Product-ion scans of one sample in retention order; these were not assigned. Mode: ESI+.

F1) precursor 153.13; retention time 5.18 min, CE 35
112.02  5
135.09  11
136.10  100

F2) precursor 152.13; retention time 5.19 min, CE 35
111.00  6
134.11  8
135.10  100

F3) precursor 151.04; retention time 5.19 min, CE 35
109.95  91
127.94  9
133.09  18
134.12  100

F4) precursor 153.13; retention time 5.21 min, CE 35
112.00  4
135.19  11
136.14  100

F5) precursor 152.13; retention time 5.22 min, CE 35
110.98  5
134.14  8
135.11  100

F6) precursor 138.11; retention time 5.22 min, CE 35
120.07  100
121.08  65

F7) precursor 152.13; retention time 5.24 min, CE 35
111.01  5
134.23  11
135.12  100

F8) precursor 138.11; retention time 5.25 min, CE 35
120.10  100
121.06  58

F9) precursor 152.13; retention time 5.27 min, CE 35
110.98  6
134.18  12
135.09  100

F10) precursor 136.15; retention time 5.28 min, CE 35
61.05  46
76.00  31
89.06  100
118.06  25
119.07  97

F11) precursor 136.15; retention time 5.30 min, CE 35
60.96  49
76.01  33
89.02  62
118.03  15
119.08  100

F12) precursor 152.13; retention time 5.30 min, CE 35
110.96  5
134.10  10
135.09  100

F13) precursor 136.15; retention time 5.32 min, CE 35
60.96  48
76.00  35
89.05  37
118.03  8
119.06  100

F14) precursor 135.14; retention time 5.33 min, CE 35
59.99  13
60.93  36
75.02  24
76.03  9
88.01  29
89.06  11
117.07  5
118.08  100

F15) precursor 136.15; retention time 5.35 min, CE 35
60.93  51
75.96  36
89.04  18
118.03  3
119.04  100

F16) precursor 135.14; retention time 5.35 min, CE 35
59.96  14
60.96  38
75.02  25
76.00  10
88.01  14
89.04  7
118.06  100

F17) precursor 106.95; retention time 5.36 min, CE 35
59.00  97
75.95  4
76.98  100
78.25  5
78.98  15
87.98  20
89.00  11
91.06  4
97.15  3

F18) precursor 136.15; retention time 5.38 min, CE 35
60.98  52
75.99  36
88.98  9
118.24  3
119.12  100

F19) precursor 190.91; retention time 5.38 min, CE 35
122.97  100

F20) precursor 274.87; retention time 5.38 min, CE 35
122.92  35
190.90  100
206.88  57

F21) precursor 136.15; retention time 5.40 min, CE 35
60.92  49
75.99  34
89.08  4
119.09  100

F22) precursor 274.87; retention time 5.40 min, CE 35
122.89  35
191.03  100
206.87  55

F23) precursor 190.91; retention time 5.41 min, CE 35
122.88  100

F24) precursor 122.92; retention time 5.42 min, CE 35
95.11  100
105.17  15
109.98  9
122.73  6

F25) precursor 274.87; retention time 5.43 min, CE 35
122.88  36
190.88  100
206.86  58

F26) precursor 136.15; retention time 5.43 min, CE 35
60.95  50
76.10  33
119.06  100

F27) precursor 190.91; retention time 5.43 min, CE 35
122.88  100

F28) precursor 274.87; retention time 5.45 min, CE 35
122.90  34
190.90  100
206.86  57

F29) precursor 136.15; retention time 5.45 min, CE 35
60.94  54
75.97  38
119.05  100

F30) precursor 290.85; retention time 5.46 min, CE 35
122.80  3
206.87  100

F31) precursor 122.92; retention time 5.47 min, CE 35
66.83  52
81.01  100
123.05  52

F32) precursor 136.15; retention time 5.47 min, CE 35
60.96  50
76.00  36
119.09  100

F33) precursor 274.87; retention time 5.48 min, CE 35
122.87  35
190.90  100
206.88  57

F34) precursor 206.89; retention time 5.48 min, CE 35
122.87  100

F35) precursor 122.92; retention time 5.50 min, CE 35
79.99  7
81.25  12
81.94  5
94.59  33
95.25  100
122.94  58

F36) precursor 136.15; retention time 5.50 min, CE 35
60.93  53
75.99  37
119.05  100

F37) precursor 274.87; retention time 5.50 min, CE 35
122.96  34
190.87  100
206.85  54

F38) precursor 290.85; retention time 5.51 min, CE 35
122.88  3
206.88  100

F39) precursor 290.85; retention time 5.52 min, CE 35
123.01  3
206.87  100

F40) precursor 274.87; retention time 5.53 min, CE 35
122.87  34
190.94  100
206.90  56

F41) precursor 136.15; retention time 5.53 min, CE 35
60.93  52
76.00  36
119.09  100

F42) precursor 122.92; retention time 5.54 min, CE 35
81.27  24
94.44  37
95.30  48
112.16  38
113.95  46
122.95  100

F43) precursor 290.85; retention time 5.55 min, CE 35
123.02  3
206.87  100

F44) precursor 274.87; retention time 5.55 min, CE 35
122.90  35
190.86  100
206.81  59

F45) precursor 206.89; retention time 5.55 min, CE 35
122.90  100

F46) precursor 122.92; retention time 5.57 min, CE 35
78.94  19
81.01  87
94.87  100
122.86  74

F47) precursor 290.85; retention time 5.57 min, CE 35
122.99  3
206.84  100

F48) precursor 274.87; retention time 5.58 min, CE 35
122.90  37
190.92  100
206.91  56

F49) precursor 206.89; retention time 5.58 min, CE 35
122.88  100

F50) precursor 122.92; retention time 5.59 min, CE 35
95.38  42
122.87  100

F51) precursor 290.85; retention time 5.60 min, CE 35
206.87  100

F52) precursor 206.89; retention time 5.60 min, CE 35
122.89  100

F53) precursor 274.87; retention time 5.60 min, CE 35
122.91  36
190.91  100
206.83  60

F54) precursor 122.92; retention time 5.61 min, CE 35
59.05  100

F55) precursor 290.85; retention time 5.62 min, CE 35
122.95  4
206.87  100

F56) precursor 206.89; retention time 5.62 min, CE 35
122.97  100

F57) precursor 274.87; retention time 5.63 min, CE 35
122.88  35
190.93  100
206.89  56

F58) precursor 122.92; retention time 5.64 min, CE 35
105.89  100

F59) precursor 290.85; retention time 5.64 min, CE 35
122.92  3
206.89  100

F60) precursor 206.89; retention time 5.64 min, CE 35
122.91  100

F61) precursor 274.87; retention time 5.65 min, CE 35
122.87  34
190.91  100
206.89  58

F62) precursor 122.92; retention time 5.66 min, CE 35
99.10  83
123.11  100

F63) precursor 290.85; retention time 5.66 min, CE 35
122.89  4
206.88  100

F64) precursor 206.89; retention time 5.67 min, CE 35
122.85  100

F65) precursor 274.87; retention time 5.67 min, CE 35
122.87  34
190.91  100
206.92  56

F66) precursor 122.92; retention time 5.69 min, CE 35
58.06  49
94.52  100

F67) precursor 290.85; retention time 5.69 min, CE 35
122.90  3
206.91  100

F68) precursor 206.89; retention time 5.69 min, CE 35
122.90  100

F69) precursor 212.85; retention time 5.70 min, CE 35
195.15  18
196.07  100
212.95  5

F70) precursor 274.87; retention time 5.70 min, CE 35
122.84  33
190.91  100
206.91  59

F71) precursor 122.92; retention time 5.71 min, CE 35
73.26  63
105.24  100

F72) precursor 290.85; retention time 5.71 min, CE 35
122.98  3
206.86  100

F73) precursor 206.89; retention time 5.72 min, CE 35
122.89  100

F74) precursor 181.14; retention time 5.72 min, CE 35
60.96  44
74.09  9
117.07  6
119.13  5
120.99  57
135.09  39
146.17  4
163.15  76
164.16  100

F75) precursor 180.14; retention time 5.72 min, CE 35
59.95  9
60.95  39
73.02  7
116.16  6
120.04  50
121.12  13
134.13  37
135.11  5
162.10  71
163.19  100

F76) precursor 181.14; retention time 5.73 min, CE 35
60.07  6
61.00  43
74.06  11
120.04  29
121.16  40
134.07  17
135.15  28
162.11  34
163.18  100
164.15  57

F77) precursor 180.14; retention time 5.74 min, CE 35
59.94  9
60.94  39
73.00  7
116.11  6
120.02  44
121.10  13
134.13  34
135.07  5
162.12  71
163.13  100

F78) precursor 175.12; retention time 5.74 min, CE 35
60.04  53
70.01  10
111.98  7
114.07  5
116.04  61
130.01  42
140.13  4
157.15  77
158.14  100

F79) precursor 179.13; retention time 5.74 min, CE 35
59.97  12
60.96  32
73.04  5
118.34  4
119.09  41
120.09  18
133.01  24
134.18  12
161.10  72
162.17  100

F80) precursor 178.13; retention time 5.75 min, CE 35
59.99  15
60.93  38
71.97  8
117.12  5
118.00  46
119.16  25
132.12  23
133.14  23
160.09  76
161.10  100

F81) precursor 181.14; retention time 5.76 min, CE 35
61.03  46
74.04  9
117.04  6
120.05  29
121.09  40
134.11  20
135.05  27
162.08  37
163.14  100
164.14  62

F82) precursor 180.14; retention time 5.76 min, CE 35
59.94  10
60.97  37
73.08  6
116.01  5
120.04  47
121.13  10
134.08  31
135.17  8
162.16  76
163.15  100

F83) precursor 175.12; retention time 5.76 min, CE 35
59.94  53
70.00  11
111.99  6
114.17  5
115.01  3
116.00  61
130.08  45
157.19  85
158.09  100

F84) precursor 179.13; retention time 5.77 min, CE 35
59.92  13
61.02  34
115.11  5
118.38  5
119.03  40
120.04  15
133.09  24
134.17  13
161.10  71
162.12  100

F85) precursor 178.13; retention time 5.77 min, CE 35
59.94  18
61.00  34
115.06  4
117.21  7
118.06  40
119.10  22
132.06  20
133.10  20
160.12  80
161.14  100

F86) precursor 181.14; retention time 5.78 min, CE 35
60.98  51
74.08  10
119.26  7
120.10  27
121.06  43
134.12  16
135.17  29
162.21  41
163.16  100
164.12  65

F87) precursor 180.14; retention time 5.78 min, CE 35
59.99  10
61.01  31
73.02  6
116.12  6
120.00  53
121.13  12
134.12  34
135.17  6
162.13  76
163.12  100

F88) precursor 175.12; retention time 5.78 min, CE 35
59.92  53
70.04  10
112.02  6
114.13  4
116.06  57
130.13  43
140.12  4
157.19  77
158.10  100

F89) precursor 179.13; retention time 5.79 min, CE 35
59.97  13
61.05  33
72.03  5
115.08  4
119.08  41
120.12  16
133.06  24
134.16  13
161.13  77
162.13  100

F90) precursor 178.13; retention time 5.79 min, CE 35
59.93  13
60.96  32
72.04  5
117.22  6
118.04  34
119.11  23
132.08  19
133.16  20
160.14  71
161.12  100

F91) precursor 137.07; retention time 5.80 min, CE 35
88.98  28
90.02  100
91.05  3
119.00  3
120.01  6

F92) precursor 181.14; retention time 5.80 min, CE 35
60.97  47
74.04  10
117.09  8
119.15  4
120.16  4
121.06  60
135.10  37
163.18  79
164.08  100

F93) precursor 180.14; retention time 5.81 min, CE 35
59.97  10
60.96  35
73.03  6
116.07  6
120.06  44
121.05  13
134.09  31
135.18  5
162.08  75
163.10  100

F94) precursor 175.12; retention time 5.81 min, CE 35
59.91  52
69.93  8
112.11  6
114.09  3
115.30  4
116.02  55
130.15  37
157.17  78
158.08  100

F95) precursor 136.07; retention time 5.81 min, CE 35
88.96  100
90.04  39
119.06  8

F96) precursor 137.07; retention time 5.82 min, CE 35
89.03  28
90.01  100
118.96  3
120.00  6

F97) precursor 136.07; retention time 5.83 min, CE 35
89.01  100
90.01  35
119.04  8

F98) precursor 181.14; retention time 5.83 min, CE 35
60.96  44
74.04  11
117.15  6
119.13  5
120.12  3
121.09  62
135.04  40
163.08  71
164.17  100

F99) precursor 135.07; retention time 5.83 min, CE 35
87.95  97
89.02  100
117.95  12

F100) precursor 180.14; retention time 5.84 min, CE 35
59.94  11
61.07  38
73.11  6
116.03  5
120.07  49
121.10  12
134.07  35
135.16  6
162.13  75
163.14  100

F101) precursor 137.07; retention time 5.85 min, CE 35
89.02  27
90.02  100
91.03  3
119.01  3
120.08  8

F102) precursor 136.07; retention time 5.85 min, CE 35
88.98  100
90.02  38
119.05  8

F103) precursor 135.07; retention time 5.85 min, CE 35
87.93  99
88.96  100
116.95  5
118.07  12

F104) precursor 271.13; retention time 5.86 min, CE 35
137.03  100

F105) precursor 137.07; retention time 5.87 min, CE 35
88.95  26
89.99  100
118.84  4
119.93  6

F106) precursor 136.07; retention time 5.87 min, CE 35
88.99  100
90.06  39
119.05  8

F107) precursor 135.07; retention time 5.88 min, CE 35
87.97  95
88.98  100
118.08  12

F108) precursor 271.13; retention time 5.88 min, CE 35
137.06  100

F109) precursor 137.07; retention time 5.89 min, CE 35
89.00  28
90.00  100
91.03  4
118.99  4
120.05  6

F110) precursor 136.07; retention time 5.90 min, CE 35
88.98  100
89.99  40
118.96  9

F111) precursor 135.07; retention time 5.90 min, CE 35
87.93  100
88.96  98
117.08  3
118.09  14

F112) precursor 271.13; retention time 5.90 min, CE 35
137.08  100

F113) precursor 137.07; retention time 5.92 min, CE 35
89.00  28
89.97  100
91.05  4
119.04  4
120.11  6

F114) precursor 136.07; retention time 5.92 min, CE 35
88.97  100
90.07  42
119.01  9

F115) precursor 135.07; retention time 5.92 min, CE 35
87.98  100
88.96  87
116.91  4
117.96  12

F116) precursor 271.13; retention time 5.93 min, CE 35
137.04  100

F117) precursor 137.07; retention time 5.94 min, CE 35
88.95  29
89.99  100
90.99  4
118.97  5
120.04  7

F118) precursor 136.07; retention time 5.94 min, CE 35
89.00  100
90.09  39
117.91  3
119.03  10

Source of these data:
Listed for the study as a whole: Medicago truncatula, blank sample
Acquired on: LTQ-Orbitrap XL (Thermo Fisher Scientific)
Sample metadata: cultivar: Jemalong A17; organism: Medicago truncatula; treatment: 13C-labeled
Study: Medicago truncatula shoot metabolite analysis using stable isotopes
